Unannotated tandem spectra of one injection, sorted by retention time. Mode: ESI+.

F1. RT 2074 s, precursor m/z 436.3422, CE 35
# ++++ > 50 %
390.949
# ++ 5–20 %
392.008
# + ≤ 5 %
303.058 388.795 395.024

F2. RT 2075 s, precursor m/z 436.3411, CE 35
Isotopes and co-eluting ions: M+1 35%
# ++++ > 50 %
391.030
# ++ 5–20 %
390.423 391.996 395.033
# + ≤ 5 %
388.914

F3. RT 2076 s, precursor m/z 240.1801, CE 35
# ++++ > 50 %
195.078
# +++ 20–50 %
133.039
# ++ 5–20 %
88.992 177.050
# + ≤ 5 %
151.187 196.085

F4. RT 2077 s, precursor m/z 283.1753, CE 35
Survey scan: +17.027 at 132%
# ++++ > 50 %
239.123
# ++ 5–20 %
133.040 177.041
# + ≤ 5 %
89.069

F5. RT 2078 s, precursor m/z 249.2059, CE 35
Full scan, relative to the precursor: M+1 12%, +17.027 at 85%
# ++++ > 50 %
172.956
# +++ 20–50 %
115.011
# ++ 5–20 %
100.986 117.099 174.042 174.983 205.004
# + ≤ 5 %
116.141 230.932

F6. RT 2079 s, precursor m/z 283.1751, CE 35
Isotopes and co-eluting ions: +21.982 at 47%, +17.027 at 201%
# ++++ > 50 %
239.125
# ++ 5–20 %
133.003
# + ≤ 5 %
89.071 176.957

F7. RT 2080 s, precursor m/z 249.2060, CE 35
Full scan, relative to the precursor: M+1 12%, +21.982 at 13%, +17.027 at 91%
# ++++ > 50 %
172.975
# +++ 20–50 %
114.905
# ++ 5–20 %
117.082 174.035 175.099 205.009 231.006
# + ≤ 5 %
100.916

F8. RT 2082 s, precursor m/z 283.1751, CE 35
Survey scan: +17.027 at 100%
# ++++ > 50 %
239.068
# ++ 5–20 %
133.034
# + ≤ 5 %
88.985 177.080

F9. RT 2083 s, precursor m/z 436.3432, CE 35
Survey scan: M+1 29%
# ++++ > 50 %
390.959
# ++ 5–20 %
391.946
# + ≤ 5 %
389.039 395.042

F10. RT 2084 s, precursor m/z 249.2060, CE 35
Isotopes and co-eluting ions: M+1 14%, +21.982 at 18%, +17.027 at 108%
# ++++ > 50 %
173.034
# +++ 20–50 %
115.022
# ++ 5–20 %
101.021 116.984 174.046 175.041 205.079 230.969

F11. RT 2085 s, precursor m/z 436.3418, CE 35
# ++++ > 50 %
390.946
# ++ 5–20 %
392.065

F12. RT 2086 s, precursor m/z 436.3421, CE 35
# ++++ > 50 %
390.970
# ++ 5–20 %
391.993

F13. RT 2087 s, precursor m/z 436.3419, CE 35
# ++++ > 50 %
390.945
# ++ 5–20 %
392.062

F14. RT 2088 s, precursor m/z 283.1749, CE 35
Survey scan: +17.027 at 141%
# ++++ > 50 %
239.096
# ++ 5–20 %
133.066 177.033

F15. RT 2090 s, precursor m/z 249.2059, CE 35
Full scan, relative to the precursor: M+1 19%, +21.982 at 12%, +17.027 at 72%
# ++++ > 50 %
172.988
# +++ 20–50 %
114.987
# ++ 5–20 %
101.051 117.046 174.050 175.043 204.995
# + ≤ 5 %
231.157

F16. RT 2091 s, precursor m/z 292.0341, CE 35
# ++++ > 50 %
250.956
# ++ 5–20 %
245.256 268.223

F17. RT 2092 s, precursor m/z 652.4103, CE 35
# ++++ > 50 %
635.193
# +++ 20–50 %
636.202
# ++ 5–20 %
634.571
# + ≤ 5 %
353.048 397.118

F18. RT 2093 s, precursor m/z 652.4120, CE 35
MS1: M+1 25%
# ++++ > 50 %
635.177
# +++ 20–50 %
636.254
# + ≤ 5 %
591.098

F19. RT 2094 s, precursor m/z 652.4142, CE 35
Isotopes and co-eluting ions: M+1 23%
# ++++ > 50 %
635.149
# +++ 20–50 %
636.261
# + ≤ 5 %
309.188

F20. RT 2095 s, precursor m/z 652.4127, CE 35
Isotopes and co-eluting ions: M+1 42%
# ++++ > 50 %
635.191
# ++ 5–20 %
636.249
# + ≤ 5 %
309.066 353.215 547.339 591.252

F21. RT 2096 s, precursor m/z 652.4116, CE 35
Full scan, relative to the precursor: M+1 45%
# ++++ > 50 %
635.084
# +++ 20–50 %
636.207
# + ≤ 5 %
353.223 547.385 590.980

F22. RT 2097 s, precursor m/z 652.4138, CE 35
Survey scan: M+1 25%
# ++++ > 50 %
635.149
# +++ 20–50 %
636.263
# ++ 5–20 %
353.126
# + ≤ 5 %
264.961 591.341

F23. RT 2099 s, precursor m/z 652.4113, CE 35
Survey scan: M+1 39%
# ++++ > 50 %
635.156
# ++ 5–20 %
636.285
# + ≤ 5 %
309.057 397.104 591.248

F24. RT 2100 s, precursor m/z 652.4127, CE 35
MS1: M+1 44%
# ++++ > 50 %
635.171
# +++ 20–50 %
636.173
# + ≤ 5 %
309.204 441.086

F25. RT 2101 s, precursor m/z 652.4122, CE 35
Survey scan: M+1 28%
# ++++ > 50 %
635.143
# +++ 20–50 %
636.254
# + ≤ 5 %
309.224 441.051

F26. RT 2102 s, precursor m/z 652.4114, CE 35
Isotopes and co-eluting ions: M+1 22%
# ++++ > 50 %
635.177
# +++ 20–50 %
636.319
# + ≤ 5 %
264.993 353.117 547.131 591.390 606.916

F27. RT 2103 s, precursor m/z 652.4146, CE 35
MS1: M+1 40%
# ++++ > 50 %
635.157
# +++ 20–50 %
636.182
# + ≤ 5 %
221.061 309.042 397.075 591.248 605.668 606.811

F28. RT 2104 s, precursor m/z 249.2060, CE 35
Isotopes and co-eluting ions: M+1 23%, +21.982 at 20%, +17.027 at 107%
# ++++ > 50 %
172.991
# +++ 20–50 %
114.975
# ++ 5–20 %
100.983 117.047 174.056 175.002 205.048
# + ≤ 5 %
231.029

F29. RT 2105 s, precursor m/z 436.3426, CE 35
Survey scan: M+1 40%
# ++++ > 50 %
390.917
# ++ 5–20 %
392.074
# + ≤ 5 %
149.066 395.016

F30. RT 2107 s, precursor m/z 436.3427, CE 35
# ++++ > 50 %
390.932
# ++ 5–20 %
392.039
# + ≤ 5 %
149.174

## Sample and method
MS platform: LTQ-FT (Thermo Fisher Scientific)
Run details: a blank or control run
Study: Lotus japonicus flower metabolite analysis
Repository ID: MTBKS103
